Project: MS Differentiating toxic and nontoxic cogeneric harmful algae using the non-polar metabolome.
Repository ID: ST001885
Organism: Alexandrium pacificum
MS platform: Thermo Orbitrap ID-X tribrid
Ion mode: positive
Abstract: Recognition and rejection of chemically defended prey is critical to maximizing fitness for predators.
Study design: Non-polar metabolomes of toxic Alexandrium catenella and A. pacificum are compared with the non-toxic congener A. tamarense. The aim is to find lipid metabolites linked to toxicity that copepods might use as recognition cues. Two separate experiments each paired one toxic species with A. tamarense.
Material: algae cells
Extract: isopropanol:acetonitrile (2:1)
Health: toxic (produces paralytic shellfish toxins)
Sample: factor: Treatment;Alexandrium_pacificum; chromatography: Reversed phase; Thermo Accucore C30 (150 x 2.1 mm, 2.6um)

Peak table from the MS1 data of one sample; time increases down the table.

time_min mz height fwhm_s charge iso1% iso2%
6.98 626.608 1.7e6 5 1 44 -
6.98 899.695 1.2e6 4 - - -
6.98 986.781 9.2e5 6 1 75 -
6.98 887.753 8.8e5 8 - - -
6.98 948.786 7.7e5 3 - - -
6.99 917.579 4.8e6 3 1 59 24
6.99 904.739 4.1e6 3 1 69 23
6.99 1004.849 2.7e6 4 1 58 -
6.99 839.616 2.3e6 3 1 55 -
6.99 822.661 2.0e6 4 1 48 -
6.99 878.745 1.2e6 4 - - -
6.99 1218.948 1.2e6 4 1 74 -
6.99 963.705 7.8e5 5 1 74 -
7.00 952.760 3.2e6 9 1 62 -
7.00 852.729 1.9e6 4 1 59 -
7.00 810.661 1.6e6 5 1 60 -
7.00 892.703 1.1e6 4 1 59 -
7.00 837.658 1.1e6 7 1 67 -
7.00 993.795 9.7e5 3 - - -
7.00 740.619 7.1e5 6 - - -
7.01 902.781 1.7e6 6 - - -
7.01 758.630 1.0e6 5 1 64 -
7.01 889.690 8.0e5 8 - - -
7.02 808.703 4.1e6 5 1 65 16
7.02 796.682 3.0e6 4 1 53 11
7.02 813.659 9.6e5 4 1 32 -
7.02 928.797 9.4e5 6 - - -
7.02 846.661 9.0e5 4 - - -
7.02 992.791 7.2e5 4 - - -
7.03 910.750 4.2e6 7 1 63 15
7.03 782.666 3.9e6 4 1 60 16
7.03 859.722 3.1e6 12 - - -
7.03 712.588 2.3e6 4 1 53 -
7.03 878.781 1.8e6 4 1 46 15
7.03 904.760 1.8e6 5 1 66 -
7.03 1068.820 1.4e6 4 1 75 45
7.03 734.630 1.1e6 6 1 44 -
7.03 928.739 8.7e5 4 1 48 -
7.03 695.561 7.5e5 4 - - -
7.04 982.786 2.6e6 3 1 62 22
7.04 1007.789 2.2e6 7 - - -
7.04 903.785 1.4e6 6 - - -
7.04 996.802 1.3e6 4 1 74 -
7.04 891.648 1.1e6 6 - - -
7.04 916.797 1.0e6 5 1 66 -
7.04 940.739 9.8e5 3 - - -
7.04 917.663 9.3e5 4 1 66 -
7.04 892.796 8.9e5 5 - - -
7.04 929.615 7.9e5 4 1 62 -
7.05 924.708 3.9e6 3 1 63 26
7.05 885.738 3.7e6 14 1 25 -
7.05 954.776 3.6e6 3 1 58 -
7.05 967.679 2.3e6 4 1 70 31
7.05 784.645 2.3e6 4 1 49 -
7.05 990.754 1.7e6 3 - - -
7.05 898.692 1.7e6 4 - - -
7.05 873.580 9.8e5 3 - - -
7.05 1158.818 7.6e5 3 1 94 -
7.06 1098.818 3.8e6 4 1 79 35
7.06 1032.802 3.8e6 3 1 81 25
7.06 1046.817 2.6e6 4 1 73 23
7.06 876.729 1.6e6 7 1 78 -
7.06 1056.802 1.2e6 3 - - -
7.06 706.744 1.2e6 10 - - -
7.06 882.698 9.6e5 4 - - -
7.06 1004.828 9.3e5 8 - - -
7.06 711.734 7.8e5 4 1 34 -
7.06 991.679 7.4e5 4 1 87 -
7.06 934.750 4.7e6 9 1 60 -
7.06 697.718 1.4e6 3 1 51 -
7.06 988.796 1.2e6 6 1 88 -
7.06 864.687 1.1e6 5 - - -
7.06 865.690 1.1e6 3 - - -
7.06 1082.860 9.3e5 10 - - -
7.06 994.330 9.3e5 3 1 58 62
7.06 815.675 9.0e5 7 - - -
7.07 1224.865 3.3e6 3 1 76 43
7.07 1056.820 2.6e6 4 1 69 23
7.07 920.734 1.1e6 7 1 71 -
7.08 1050.785 3.8e6 3 1 57 23
7.08 742.635 2.7e6 3 1 56 -
7.08 986.772 1.3e6 4 - - -
7.08 810.718 1.2e6 5 1 72 -
7.08 1030.806 1.0e6 4 1 60 -
7.08 841.632 8.5e5 4 1 64 -
7.08 279.159 8.5e5 24 - - -
7.08 954.812 8.0e5 13 - - -
7.08 863.687 7.6e5 4 - - -
7.08 889.768 7.1e5 4 - - -
7.09 944.734 9.5e5 9 1 61 -
7.10 958.786 2.8e6 2 1 80 33
7.10 862.713 1.7e6 3 1 56 17
7.10 716.619 1.6e6 3 1 34 -
7.10 1155.327 1.2e6 3 1 96 74
7.10 893.663 1.1e6 4 1 79 33
7.10 863.674 1.1e6 12 1 70 -
7.10 958.808 8.5e5 3 - - -
7.11 858.719 4.8e6 13 - - -
7.11 972.802 2.7e6 3 1 72 21
7.11 696.614 1.2e6 4 1 56 -
7.11 932.792 1.1e6 4 1 84 28
7.11 970.749 9.4e5 7 - - -
7.11 917.742 8.1e5 5 - - -
7.12 1012.739 4.0e6 4 1 75 -
7.12 943.679 3.3e6 3 1 64 19
7.12 760.645 3.0e6 3 1 48 14
7.12 966.755 2.5e6 3 1 79 -
7.12 909.716 7.4e5 3 1 56 -
7.12 961.769 7.1e5 6 - - -
7.13 1022.817 4.2e6 3 1 82 27
7.13 642.603 2.4e6 3 1 44 -
7.13 1016.770 2.1e6 4 - - -
7.13 950.723 1.3e6 4 1 64 -
7.13 883.700 1.3e6 4 1 61 -
7.13 982.786 1.1e6 3 - - -
7.13 948.823 9.8e5 3 1 59 -
7.13 929.615 9.3e5 4 1 47 -
7.13 565.603 8.7e5 3 1 41 -
7.13 794.666 7.5e5 3 1 46 -
7.13 859.700 7.3e5 4 - - -
7.14 854.745 4.4e6 4 1 51 16
7.14 1058.817 4.0e6 4 1 77 29
7.14 1072.833 2.8e6 3 1 68 29
7.14 993.694 2.3e6 4 1 62 26
7.14 932.734 1.6e6 3 1 79 -
7.14 748.645 1.2e6 4 1 52 -
7.14 891.705 1.0e6 14 - - -
7.14 1341.079 7.7e5 4 1 67 -
7.14 932.765 7.5e5 4 - - -
7.15 920.770 1.5e6 8 1 63 -
7.16 684.614 4.9e6 4 1 57 11
7.16 1096.852 4.8e6 3 1 68 30
7.16 838.683 4.2e6 7 1 25 -
7.16 1082.836 4.0e6 7 1 68 -
7.16 1070.836 2.3e6 3 1 51 -
7.16 834.719 2.1e6 10 1 62 -
7.16 948.786 1.8e6 3 1 51 -
7.16 824.677 1.7e6 3 1 72 -
7.16 1006.843 1.0e6 4 1 51 -
7.16 1080.823 8.8e5 6 1 63 -
7.16 1018.864 8.0e5 3 1 56 65
7.16 1519.169 7.1e5 2 1 83 -
7.17 874.692 4.4e6 3 1 61 17
7.17 936.765 4.3e6 4 1 74 -
7.17 970.786 3.4e6 3 1 81 -
7.17 944.770 3.1e6 3 1 85 -
7.17 945.610 2.6e6 4 1 60 -
7.17 848.677 2.3e6 3 1 82 -
7.17 891.647 2.3e6 4 1 61 -
7.17 865.632 2.0e6 3 1 47 -
7.17 982.750 1.7e6 4 1 69 -
7.17 947.789 1.5e6 4 - - -
7.17 933.716 1.0e6 6 1 65 -
7.17 1033.803 9.1e5 3 1 42 -
7.17 947.753 8.8e5 6 - - -
7.17 754.692 8.8e5 4 1 54 -
7.17 962.781 8.7e5 6 1 75 -
7.17 904.797 7.3e5 9 1 65 -
7.17 798.661 1.9e6 4 1 63 -
7.17 867.705 1.2e6 6 1 39 -
7.17 959.731 9.8e5 5 1 54 -
7.17 946.750 9.2e5 7 - - -
7.18 888.765 2.9e6 4 1 59 19
7.18 718.635 2.5e6 4 1 48 -
7.18 746.609 2.4e6 4 1 48 -
7.19 862.750 4.1e6 4 1 56 25
7.19 750.640 8.2e5 3 1 46 -
7.19 1068.349 7.2e5 3 1 81 75
7.19 764.656 7.2e5 7 1 66 -
7.20 838.750 3.3e6 3 1 65 19
7.20 992.770 1.5e6 3 1 84 -
7.20 980.792 9.2e5 6 - - -
7.21 1034.817 4.1e6 3 1 73 32
7.21 1084.833 3.3e6 4 1 77 29
7.21 916.730 3.1e6 4 - - -
7.21 1048.833 2.9e6 3 1 71 27
7.21 969.694 2.1e6 4 1 89 34
7.21 865.689 1.5e6 6 1 50 -
7.21 1229.346 1.3e6 3 1 120 98
7.21 984.802 1.1e6 3 - - -
7.21 868.760 7.8e5 3 - - -
7.22 1019.710 2.9e6 3 1 86 34
7.22 1098.849 2.2e6 3 1 84 30
7.22 1419.137 1.9e6 4 1 90 36
7.22 1042.786 1.5e6 4 1 99 -
7.22 906.776 1.3e6 5 - - -
7.22 774.661 1.2e6 8 - - -
7.22 992.849 1.1e6 4 - - -
7.22 790.671 7.6e5 4 1 41 -
7.23 1445.153 1.3e6 4 1 97 57
7.23 917.721 1.2e6 6 - - -
7.23 927.727 1.1e6 4 1 65 -
7.23 732.618 8.8e5 4 1 53 -
7.23 1713.344 8.5e5 2 1 95 -
7.23 1006.865 7.6e5 4 1 63 -
7.24 843.647 2.4e6 4 1 56 21
7.24 922.771 2.1e6 3 1 44 22
7.24 926.724 1.2e6 7 - - -
7.25 912.765 4.4e6 10 1 50 15
7.25 908.770 4.1e6 4 1 70 25
7.25 1398.184 3.9e6 3 1 91 36
7.25 772.685 3.1e6 4 1 34 11
7.25 922.786 2.7e6 4 1 73 14
7.25 1415.211 1.6e6 3 1 90 50
7.25 743.633 1.4e6 4 1 64 -
7.25 1537.281 1.2e6 3 1 102 45
7.25 880.760 1.1e6 6 1 76 -
7.25 173.449 1.0e6 3 - - -
7.25 757.649 9.7e5 3 1 41 -
7.25 907.779 9.5e5 6 - - -
7.25 814.732 9.0e5 2 - - -
7.25 896.734 8.4e5 5 - - -
7.25 758.669 7.4e5 4 - - -
7.26 932.770 4.1e6 4 1 67 19
7.26 850.692 2.8e6 4 1 59 19
7.26 916.738 2.7e6 3 - - -
7.26 946.786 2.5e6 4 1 74 -
7.26 1587.296 2.1e6 3 1 94 60
7.26 913.620 1.5e6 4 1 57 -
7.26 882.719 1.3e6 3 1 48 -
7.26 1561.281 8.8e5 3 1 119 -
7.26 972.765 7.8e5 13 1 84 -
7.26 775.664 7.3e5 6 1 39 -
7.27 972.802 4.1e6 4 1 84 27
7.27 893.663 3.6e6 4 1 65 22
7.27 867.647 1.9e6 4 1 61 -
7.27 930.812 1.3e6 10 - - -
7.27 369.352 7.5e5 11 - - -
7.28 938.781 4.4e6 8 1 65 20
7.28 906.812 2.7e6 5 1 62 23
7.28 1534.153 1.7e6 4 1 104 64
7.28 841.689 1.3e6 4 1 55 -
7.28 900.708 1.1e6 14 1 71 -
7.28 956.828 1.0e6 6 - - -
7.28 730.614 1.0e6 4 1 57 -
7.28 932.828 8.6e5 6 1 72 -
7.29 920.828 1.5e6 4 1 77 -
7.29 832.739 1.1e6 4 1 63 -
7.29 892.708 9.3e5 5 - - -
7.29 891.784 8.9e5 5 1 49 -
7.29 944.828 7.6e5 4 1 66 -
7.29 1010.817 2.9e6 5 1 78 30
7.29 1024.833 2.5e6 4 1 67 20
7.29 912.708 1.8e6 4 - - -
7.29 968.770 1.5e6 4 1 69 -
7.29 864.765 1.3e6 6 1 58 25
7.29 812.734 1.2e6 4 1 33 -
7.29 970.844 9.1e5 4 1 42 -
7.29 856.739 9.1e5 4 1 62 -
7.29 931.816 9.0e5 6 - - -
7.29 846.755 7.5e5 4 - - -
7.29 748.791 7.4e5 12 1 58 -
7.30 1060.833 3.4e6 4 1 77 36
7.30 995.710 2.6e6 4 1 73 30
7.30 1074.849 2.1e6 4 1 83 39
7.30 1096.852 1.9e6 4 1 78 -
7.30 945.694 1.9e6 4 1 81 21
7.30 1018.786 1.2e6 3 1 95 38
7.30 882.755 9.5e5 5 1 78 -
7.30 957.831 8.9e5 6 1 61 -
7.31 838.729 2.1e6 4 1 56 15
7.31 737.608 1.3e6 3 1 39 -
7.31 890.781 1.0e6 6 - - -
7.31 960.801 9.4e5 4 - - -
7.31 1142.368 8.6e5 3 1 69 61
7.31 1006.844 8.1e5 6 1 79 -
7.32 824.713 3.7e6 4 1 58 18
7.32 838.750 2.0e6 6 1 77 16
7.32 888.766 1.7e6 12 - - -
7.32 754.635 1.6e6 4 1 54 -
7.33 948.765 2.4e6 7 1 68 23
7.33 1402.968 2.2e6 3 1 103 38
7.33 1303.365 1.5e6 3 1 101 100
7.33 843.706 1.2e6 6 1 43 -
7.33 980.828 1.1e6 4 1 47 -
7.33 1505.153 8.6e5 4 1 96 47
7.33 720.650 8.0e5 4 1 46 -
7.33 810.719 7.7e5 6 - - -
7.33 962.781 7.1e5 6 1 69 -
7.34 892.739 1.1e6 3 - - -
7.34 784.718 1.1e6 3 1 57 -
7.34 964.797 7.4e5 16 - - -
7.35 934.786 4.4e6 5 1 81 23
7.35 919.679 3.5e6 4 1 62 31
7.35 998.817 3.5e6 4 1 68 27
7.35 948.802 3.1e6 5 1 63 18
7.35 869.663 2.6e6 5 1 60 21
7.35 945.610 7.4e5 4 1 52 -
7.36 942.756 1.3e6 4 - - -
7.37 876.708 2.4e6 4 1 56 11
7.37 724.645 1.0e6 4 1 43 -
7.37 893.743 7.6e5 3 - - -
7.38 998.781 2.6e6 6 1 66 34
7.38 908.792 2.3e6 4 1 62 -
7.38 1421.153 2.0e6 4 1 112 47
7.38 798.676 9.2e5 4 1 68 -
7.38 970.786 7.5e5 6 - - -
7.38 887.731 7.2e5 3 - - -
7.39 882.776 3.1e6 3 1 50 18
7.39 872.770 3.0e6 4 1 56 23
7.39 1473.185 3.0e6 3 1 99 45
7.39 793.632 2.4e6 4 1 57 18
7.39 906.776 1.8e6 4 1 58 -
7.39 800.677 1.3e6 6 1 52 -
7.39 1066.786 1.1e6 4 1 98 39
7.39 711.571 9.2e5 4 - - -
7.40 971.710 1.1e6 7 - - -
7.40 1036.833 1.0e6 8 1 93 34
7.40 817.711 1.0e6 3 - - -
7.40 846.719 8.3e5 4 1 61 -
7.40 845.663 3.2e6 4 1 51 13
7.40 862.750 2.5e6 6 - - -
7.40 1042.786 2.4e6 4 1 86 26
7.40 868.739 2.1e6 4 1 65 -
7.40 978.755 1.3e6 3 1 58 -
7.40 889.769 1.2e6 10 - - -
7.40 748.661 9.6e5 7 1 54 -
7.40 1051.852 9.2e5 6 - - -
7.41 924.802 4.1e6 5 1 65 24
7.41 1405.122 1.9e6 6 1 104 51
7.42 918.755 3.2e6 5 1 78 26
7.43 1763.411 1.6e6 4 1 130 70
7.43 1431.137 1.5e6 5 1 99 56
7.43 810.734 1.0e6 3 1 34 -
7.43 1217.387 9.9e5 3 1 63 52
7.43 1713.397 9.7e5 4 1 118 78
7.43 1737.397 8.8e5 3 1 97 87
7.44 1024.833 4.3e6 4 1 61 23
7.44 984.802 4.1e6 4 1 69 -
7.44 945.694 3.1e6 5 1 58 27
7.44 782.724 2.6e6 4 1 52 -
7.44 1813.428 1.5e6 3 1 101 61
7.44 956.791 1.5e6 8 1 63 21
7.44 1377.383 1.3e6 3 1 84 85
7.44 946.786 1.2e6 4 1 76 -
7.44 796.739 1.1e6 5 1 75 -
7.44 173.449 9.8e5 6 - - -
7.44 1787.413 8.5e5 4 1 147 106
7.44 1216.387 8.0e5 3 - - -
7.45 852.708 3.0e6 4 1 61 13
7.45 848.734 1.1e6 3 1 52 -
7.45 972.802 1.0e6 4 1 94 -
7.45 1494.076 9.2e5 5 1 77 32
7.45 896.770 8.8e5 6 1 65 -
7.45 1839.441 7.2e5 3 1 85 50
7.46 776.677 2.1e6 5 1 54 15
7.47 826.692 3.8e6 4 1 56 16
7.47 866.781 3.5e6 4 1 59 17
7.47 1567.038 3.0e6 5 1 102 64
7.47 892.797 2.1e6 4 1 58 13
7.47 788.656 1.8e6 4 1 63 -
7.47 969.774 1.3e6 5 1 39 -
7.47 1050.849 7.6e5 7 - - -
7.47 1461.184 7.4e5 5 1 74 -
7.48 884.771 2.7e6 4 1 75 20
7.48 1018.786 1.9e6 3 1 87 -
7.48 898.750 1.4e6 6 1 59 -
7.48 899.790 1.0e6 4 - - -
7.48 958.786 9.7e5 4 1 76 -
7.48 924.765 9.0e5 7 - - -
7.48 972.713 7.7e5 7 - - -
7.49 1068.802 2.5e6 4 1 78 27
7.49 873.839 2.3e6 4 1 55 21
7.49 808.739 1.1e6 4 1 58 -
7.49 822.755 7.4e5 3 - - -
7.50 786.734 2.9e6 4 1 48 16
7.50 1544.093 2.4e6 4 1 102 55
7.50 940.797 1.8e6 4 1 64 24
7.50 887.854 1.4e6 4 1 72 -
7.50 819.648 1.2e6 4 - - -
7.50 1062.849 1.0e6 4 1 74 36
7.50 842.724 7.4e5 4 - - -
7.51 764.677 3.7e6 4 1 45 13
7.51 792.687 8.9e5 8 1 75 -
7.51 997.726 8.2e5 4 1 94 33
7.52 1419.138 9.1e5 4 1 80 69
7.52 914.781 7.1e5 2 1 67 -
7.53 871.679 4.7e6 4 1 59 17
7.53 937.870 3.0e6 3 1 77 26
7.53 962.817 2.4e6 4 - - -
7.53 910.750 8.5e5 4 1 49 -
7.54 1444.062 3.5e6 4 1 111 45
7.54 878.723 3.4e6 4 1 57 16
7.54 976.833 1.7e6 4 1 68 -
7.54 869.721 1.1e6 4 1 46 -
7.54 1765.429 9.4e5 4 1 142 -
7.55 890.781 4.6e6 4 1 57 -
7.55 934.844 3.2e6 4 1 59 25
7.55 928.739 3.0e6 4 1 69 -
7.55 1026.849 1.9e6 4 - - -
7.55 948.859 1.4e6 5 1 58 -
7.55 960.859 1.4e6 4 1 67 -
7.55 970.786 1.2e6 7 1 65 -
7.55 1842.462 7.2e5 4 1 60 -
7.56 1470.077 3.4e6 4 1 106 61
7.56 1012.833 3.1e6 4 - - -
7.56 1290.406 8.9e5 3 1 84 69
7.57 1094.817 3.6e6 4 1 95 29
7.57 904.739 2.4e6 5 1 59 21
7.57 1689.397 1.4e6 4 1 139 67
